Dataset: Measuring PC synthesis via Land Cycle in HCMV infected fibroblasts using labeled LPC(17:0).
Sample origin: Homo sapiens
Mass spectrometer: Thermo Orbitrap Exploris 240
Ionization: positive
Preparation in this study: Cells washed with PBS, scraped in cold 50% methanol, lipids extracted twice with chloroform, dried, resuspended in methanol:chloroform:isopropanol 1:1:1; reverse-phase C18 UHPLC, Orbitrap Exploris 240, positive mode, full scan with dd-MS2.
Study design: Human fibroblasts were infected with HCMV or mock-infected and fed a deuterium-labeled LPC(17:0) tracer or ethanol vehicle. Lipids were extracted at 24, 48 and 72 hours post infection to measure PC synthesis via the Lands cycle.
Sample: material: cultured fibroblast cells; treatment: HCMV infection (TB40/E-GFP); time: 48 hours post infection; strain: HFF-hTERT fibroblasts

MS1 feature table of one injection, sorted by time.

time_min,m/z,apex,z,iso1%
2.05,447.1480,3.1e5,-,-
2.05,398.2620,2.0e5,-,-
2.05,466.3143,1.3e5,-,-
2.05,560.4272,1.3e5,-,-
2.05,530.2384,1.2e5,1,30
2.05,424.1486,7.1e4,-,-
2.05,728.1589,6.0e4,-,-
2.05,453.1058,6.0e4,-,-
2.05,471.3791,5.9e4,-,-
2.05,366.7210,5.4e4,-,-
2.07,304.2999,4.8e5,-,-
2.07,219.1745,8.6e4,-,-
2.07,484.3629,7.8e4,-,-
2.07,660.4894,6.0e4,-,-
2.10,387.0976,7.0e4,-,-
2.10,467.3174,6.3e4,-,-
2.11,305.3032,1.0e5,-,-
2.11,426.3217,7.9e4,-,-
2.11,316.2846,6.4e4,-,-
2.12,408.0771,2.0e5,-,-
2.12,339.2700,9.8e4,-,-
2.12,389.1117,7.3e4,-,-
2.12,410.2879,6.4e4,-,-
2.13,544.1725,6.4e4,-,-
2.15,386.0953,3.2e5,-,-
2.16,542.3980,6.0e4,-,-
2.17,338.2666,4.8e5,-,-
2.17,298.2740,3.6e5,-,-
2.17,403.1217,2.5e5,1,17
2.18,208.2060,9.6e4,-,-
2.18,423.0476,6.2e4,-,-
2.20,621.1598,1.2e5,-,-
2.21,312.2533,7.3e4,-,-
2.21,544.4053,5.8e4,-,-
2.22,299.2774,8.3e4,-,-
2.23,210.1933,2.3e5,-,-
2.23,468.3320,1.4e5,-,-
2.23,485.3948,8.1e4,-,-
2.23,221.1899,7.0e4,-,-
2.23,295.2267,6.8e4,-,-
